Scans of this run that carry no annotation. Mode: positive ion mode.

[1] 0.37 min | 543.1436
84.0815 4
86.0971 1
110.0720 3
116.0711 1
129.1030 1
130.0868 1
147.1132 1
201.0378 4
203.0529 8
231.1249 2
235.1194 1
244.1661 1
247.1205 1
272.1247 1
273.0580 1
275.0742 6
291.0692 1
345.0804 2
363.0903 38
363.1368 1
381.1015 21
543.1471 100

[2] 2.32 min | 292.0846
81.0343 29
88.0400 12
97.0289 69
104.0533 100
130.0502 47
133.0319 88
134.0608 20
150.0585 95
152.0712 23
154.0507 13
160.0431 24
170.0818 13
178.0538 27
182.0641 27
200.0746 63
218.0851 33
226.0706 27
228.0700 16
244.0820 27
246.0794 93
274.0750 14
292.0831 60

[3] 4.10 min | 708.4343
86.0974 7
116.0708 14
169.1335 28
171.1127 13
171.1493 7
197.1286 49
199.1076 21
201.1226 7
213.1234 100
236.1390 9
252.1714 4
280.1658 16
296.1981 23
298.1764 57
312.1906 5
369.2501 15
379.2334 9
395.2648 9
397.2451 59
468.3153 14
478.3024 22
496.3131 89

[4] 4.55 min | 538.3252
86.0970 3
116.0710 16
199.1450 2
213.1235 100
227.1391 11
326.2079 4

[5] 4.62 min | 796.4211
86.0967 3
160.0344 6
242.2374 4
253.9143 4
257.0877 37
263.2408 4
356.1557 13
391.2303 7
490.2993 15
534.3235 6
591.1500 5
653.3588 11
684.1819 4
752.3922 35
796.4196 100

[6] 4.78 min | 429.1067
86.0971 13
91.9218 3
116.0710 2
120.0811 2
133.0319 2
157.1339 3
202.0839 4
224.0660 100
347.1345 45
429.1052 7

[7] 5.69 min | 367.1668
90.9772 2
117.0371 2
134.0964 4
197.1289 2
236.0723 3
254.0822 89
270.1107 11
303.2404 3
331.2372 4
349.2054 2
349.2485 39
367.1654 100

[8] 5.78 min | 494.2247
86.0972 2
91.9218 3
116.0711 2
146.0584 2
147.0662 5
184.0739 2
191.0563 2
202.0841 68
281.1636 2
313.1516 7
325.1521 10
369.1414 10
494.2264 100

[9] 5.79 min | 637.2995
86.0970 7
91.9229 7
110.0718 6
147.0479 5
212.0657 25
224.0660 62
257.1547 5
329.1245 17
337.1532 6
343.1398 13
344.1477 16
345.1553 58
347.1349 7
387.1271 6
388.1375 29
389.1445 39
468.2235 41
470.2321 6
512.2139 100
514.2266 15
593.3057 6
637.2972 89

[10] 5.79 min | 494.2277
86.0970 2
138.1336 1
146.0579 2
147.0656 5
184.0732 2
191.0554 3
202.0840 60
313.1529 5
325.1521 10
369.1421 13
417.6833 1
494.2260 100

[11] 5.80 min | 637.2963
136.0756 7
170.8871 5
211.0579 6
212.0653 25
224.0661 56
329.1242 14
343.1403 14
344.1467 14
345.1554 58
347.1355 6
388.1383 34
389.1460 34
468.2246 36
470.2408 6
512.2139 100
513.2203 6
514.2288 15
637.2981 89

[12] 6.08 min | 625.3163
104.9136 1
180.1028 2
217.0649 2
309.8269 1
336.1732 2
391.2107 2
393.2302 8
407.7849 2
437.2208 4
447.2374 10
486.2518 6
524.2662 24
581.2902 9
584.2228 2
625.3144 100

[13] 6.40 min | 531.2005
142.9387 100
411.2508 41
531.2003 88

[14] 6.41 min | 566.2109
409.2052 10
427.2155 67
445.2263 100
463.2366 9
468.2443 2
525.1832 60
543.1940 67
566.2075 4

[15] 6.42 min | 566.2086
86.0972 3
91.9225 3
409.2047 11
427.2156 54
445.2263 100
463.2376 6
468.2410 2
525.1830 56
543.1942 71
566.2064 4

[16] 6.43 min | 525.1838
91.9562 4
120.0811 4
310.0035 5
409.2064 19
427.2155 83
445.2264 100
463.2351 7
464.9914 5
525.1845 56

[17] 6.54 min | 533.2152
142.9387 100
413.2664 13
417.2383 3
533.2162 21

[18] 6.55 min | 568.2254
393.2101 26
411.2209 64
429.2314 44
447.2420 38
465.2528 6
491.1778 7
509.1884 18
527.1991 100
545.2097 22
568.2267 2

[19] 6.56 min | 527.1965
91.9235 3
355.2642 3
393.2101 52
411.2210 100
429.2318 69
447.2422 58
465.2530 8
491.1783 8
509.1888 22
527.1995 95

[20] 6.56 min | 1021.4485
142.9388 91
355.2632 7
356.2677 3
373.2738 6
413.2664 21
515.2046 3
533.2161 100
551.2236 3

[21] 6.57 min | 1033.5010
91.9202 2
91.9253 4
142.9386 4
355.2638 18
356.2675 4
373.2741 15
395.2556 3
411.2189 5
412.2253 4
413.2667 100
414.2678 4
429.2310 5
430.2360 4
431.2777 8
447.2413 6
448.2459 3
509.1895 3
527.1992 19
528.2023 18
533.2150 4
545.2113 2
918.4646 3

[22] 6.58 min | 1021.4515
142.9387 100
355.2635 5
373.2740 4
413.2667 22
533.2159 99
533.3004 3
551.2265 3

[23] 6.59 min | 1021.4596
142.9388 84
355.2626 4
413.2660 23
431.2788 2
515.2075 5
530.8127 2
533.2159 100
533.2994 2
533.3354 2

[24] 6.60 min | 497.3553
91.9236 1
191.1548 1
219.1508 1
237.1599 3
289.2273 1
293.2227 2
307.2391 2
319.2379 1
347.2326 1
361.2498 1
365.2436 3
379.2585 4
443.3294 1
451.2433 1
461.3377 11
479.3485 22
497.3588 100

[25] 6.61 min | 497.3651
191.1548 2
219.1482 1
237.1600 4
293.2221 1
307.2403 1
319.2369 1
347.2348 1
361.2489 2
365.2435 3
377.2437 1
379.2589 5
395.2570 1
443.3299 2
451.2417 1
461.3380 12
479.2781 1
479.3489 23
479.4200 1
497.3591 100

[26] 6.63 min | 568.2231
310.0044 2
393.2105 25
411.2212 65
429.2317 44
447.2422 36
465.2515 5
470.2948 4
488.3091 9
491.1769 6
509.1885 18
527.1987 100
545.2081 19

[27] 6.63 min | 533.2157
142.9388 100
413.2665 12
533.2163 26

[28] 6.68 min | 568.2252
86.0970 4
99.9950 3
111.0605 3
147.1174 3
161.1315 3
367.3680 3
393.2095 30
411.2211 100
427.3000 4
429.2307 61
447.2428 31
454.2622 9
462.8982 3
491.1744 12
509.1888 35
527.1990 68
545.2104 40

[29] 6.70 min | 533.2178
142.9387 100
413.2672 10
533.2180 30

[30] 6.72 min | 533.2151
142.9388 100
256.8780 2
413.2680 9
515.3365 4
533.2191 30

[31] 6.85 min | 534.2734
326.2112 6
344.2223 25
362.2328 100
393.2101 4
411.2206 15
429.2314 26
447.2422 73
465.2529 97
483.2641 3
488.2683 4
493.2467 3
511.2581 4

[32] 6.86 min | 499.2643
90.9773 40
355.2639 2
417.2381 5
431.2771 46
435.2492 5
453.2592 100

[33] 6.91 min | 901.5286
86.0970 3
91.9236 2
95.0597 2
387.2215 2
393.2076 3
411.2214 17
429.2316 32
435.2439 3
447.1786 2
447.2419 82
465.1852 3
465.2528 100
483.2618 3
488.2690 3
511.2573 3
855.5287 48
873.5358 7

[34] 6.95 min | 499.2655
90.9773 37
355.2635 3
431.2772 44
453.2590 100

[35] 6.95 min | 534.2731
326.2115 5
344.2224 23
362.2328 100
411.2211 9
429.2313 16
447.2422 40
465.2529 49
483.2630 3
493.2466 3
511.2596 7

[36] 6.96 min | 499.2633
90.9773 32
431.2771 42
453.2591 100
453.3062 2

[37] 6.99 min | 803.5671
147.1170 2
159.1172 4
161.1329 3
171.1170 3
173.1323 2
185.1324 3
213.1279 3
213.1636 5
231.1382 3
245.1531 2
279.2106 3
281.2262 6
305.2260 3
323.2377 12
337.2535 2
341.2477 100
355.2630 9
359.2583 28
373.2738 6

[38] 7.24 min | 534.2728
262.9232 4
383.2961 3
393.2108 3
411.2205 13
429.2317 24
436.2173 2
447.2419 46
465.1861 4
465.2532 100
483.2644 27
488.2651 5
493.2499 10
511.2569 13

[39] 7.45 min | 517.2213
142.9388 100
517.2231 17

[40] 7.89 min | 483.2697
75.0269 8
79.9372 2
81.0704 2
90.9772 87
162.0897 2
338.2558 4
429.2995 11
437.2641 100
447.3140 4
478.2896 3
483.2740 4

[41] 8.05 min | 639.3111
165.0917 8
202.2163 3
210.0505 4
211.0586 6
212.0659 32
224.0660 100
224.0876 5
243.0475 3
245.7386 2
313.1517 23
315.1697 12
335.1344 100
335.1753 5
337.1502 36
347.1346 29
366.8817 4
389.1439 4
435.2498 8
444.2936 3
512.2335 3
619.3071 8
639.3130 45

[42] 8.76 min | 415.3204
81.0706 18
93.0705 11
95.0862 27
107.0859 16
109.1018 12
119.0859 100
121.1017 13
133.1014 11
135.1172 15
147.1171 16
149.1326 14
159.1170 7
161.1326 19
163.1483 10
175.1481 15
189.1635 12
201.1643 15
203.1796 13
215.1795 20
257.2265 12
397.3097 8
415.3154 66

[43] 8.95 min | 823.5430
87.0102 3
129.8964 3
212.7796 4
395.2280 5
413.2362 43
431.2479 67
449.2581 100
467.2696 19
787.0992 3
823.5408 56

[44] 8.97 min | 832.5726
95.0860 2
155.0105 4
268.2641 7
299.2583 100
379.2249 5
422.2673 25
440.2777 36

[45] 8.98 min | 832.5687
155.0109 4
216.0638 2
268.2649 8
299.2583 100
379.2271 6
422.2666 27
440.2777 34
440.3376 2

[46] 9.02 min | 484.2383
124.9377 7
167.9799 31
185.9908 2
216.9861 2
234.9970 2
299.2595 4
423.1887 100
438.2678 21
441.1994 4
484.2421 40

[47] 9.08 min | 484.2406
124.9379 6
167.9801 29
185.9905 3
216.9869 2
234.9962 3
423.1886 100
438.2678 5
441.2014 3
484.2420 35

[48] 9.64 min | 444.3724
81.0706 3
83.0862 4
85.0291 100
95.0861 3
98.9761 3
101.0970 4
103.0396 4
121.1016 2
144.1025 3
145.0497 8
149.0962 5
150.0998 2
171.0811 2
199.0732 13
299.1620 10
313.2070 4
399.2517 7
403.2369 5
444.3694 81

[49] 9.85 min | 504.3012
95.0862 3
120.9665 11
145.9976 3
164.0089 3
176.9924 3
195.0029 10
324.2582 2
341.3054 27
381.2961 4
443.2533 26
461.2641 100
486.3695 8

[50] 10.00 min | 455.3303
81.0705 1
95.0862 1
107.0862 1
109.1015 1
115.0370 25
121.1015 1
123.1170 1
133.1014 1
147.1167 1
149.1324 1
159.1154 1
161.1326 1
203.1430 1
363.2869 3
413.3412 1
427.3543 1
437.3402 1
455.3245 100

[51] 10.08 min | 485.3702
187.0368 76
321.2766 100

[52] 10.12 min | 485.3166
187.0368 72
321.2766 100
485.3202 67

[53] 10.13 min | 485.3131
187.0368 69
321.2766 100
485.3142 62

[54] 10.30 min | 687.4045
120.9666 4
164.0083 5
181.0110 4
241.0320 18
347.1948 4
469.3658 100
546.4581 2
687.3955 15

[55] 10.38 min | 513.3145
81.0690 4
83.0845 3
85.1003 6
95.0844 7
97.1001 4
98.9830 6
109.0998 3
155.0106 13
173.0194 2
341.3052 100
477.2983 6

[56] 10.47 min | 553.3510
86.0967 2
90.9773 4
104.1075 10
184.0736 10
185.0770 2
349.2119 33
485.3605 100

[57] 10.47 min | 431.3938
81.0705 2
83.0862 2
90.9772 7
149.0962 100
151.0755 12
158.9641 5
165.0912 7
175.1118 6
177.0911 5
189.1275 51
191.1068 4
203.1432 6
205.1225 4
226.9516 5
413.3806 5

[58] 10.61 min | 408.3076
81.0192 100
89.0603 5
91.9256 5
94.0270 39
95.0347 5
108.0423 12
122.0581 9
136.0733 12
150.0891 19
164.1046 18
165.0187 7
178.1205 18
192.1368 12
206.1520 18
220.1693 5
221.1752 28
236.1626 10
248.1626 8
250.1779 97
250.2042 4
266.1727 29
406.2923 5

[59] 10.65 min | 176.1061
82.0533 7
93.0453 4
94.0531 14
95.0609 4
108.0687 4
109.0401 2
134.0715 44
135.0793 100
136.0746 3
153.0898 4
176.1060 41

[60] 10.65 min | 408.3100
81.0192 100
94.0270 36
95.0348 3
108.0423 10
122.0582 9
136.0737 10
150.0893 16
151.0976 3
164.1051 18
165.0182 3
178.1206 19
192.1364 10
206.1519 14
220.1670 8
221.1754 26
236.1624 10
248.1627 8
250.1780 90
266.1727 14
362.2971 3
367.2221 8
381.0818 2

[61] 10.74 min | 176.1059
82.0532 7
93.0453 4
94.0531 13
95.0609 4
108.0686 4
109.0401 3
134.0714 43
135.0792 100
136.0743 2
153.0897 4
176.1058 43

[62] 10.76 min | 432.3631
150.0676 14
151.0754 53
152.0834 5
164.0833 9
165.0911 13
175.0755 2
177.0910 2
189.0910 3
191.1067 20
205.1225 3
414.3494 100

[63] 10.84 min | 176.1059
82.0531 7
93.0452 4
94.0531 13
95.0608 4
108.0686 4
109.0399 2
134.0714 42
135.0791 100
153.0896 4
176.1057 43

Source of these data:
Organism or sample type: Mus musculus
Instrument: Q Exactive
Sample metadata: time: day 75; method: C18 reverse phase, positive ESI, Q Exactive; treatment: iron-deficient diet; extract: methanol-water (4:1); material: feces; health: healthy
Dataset: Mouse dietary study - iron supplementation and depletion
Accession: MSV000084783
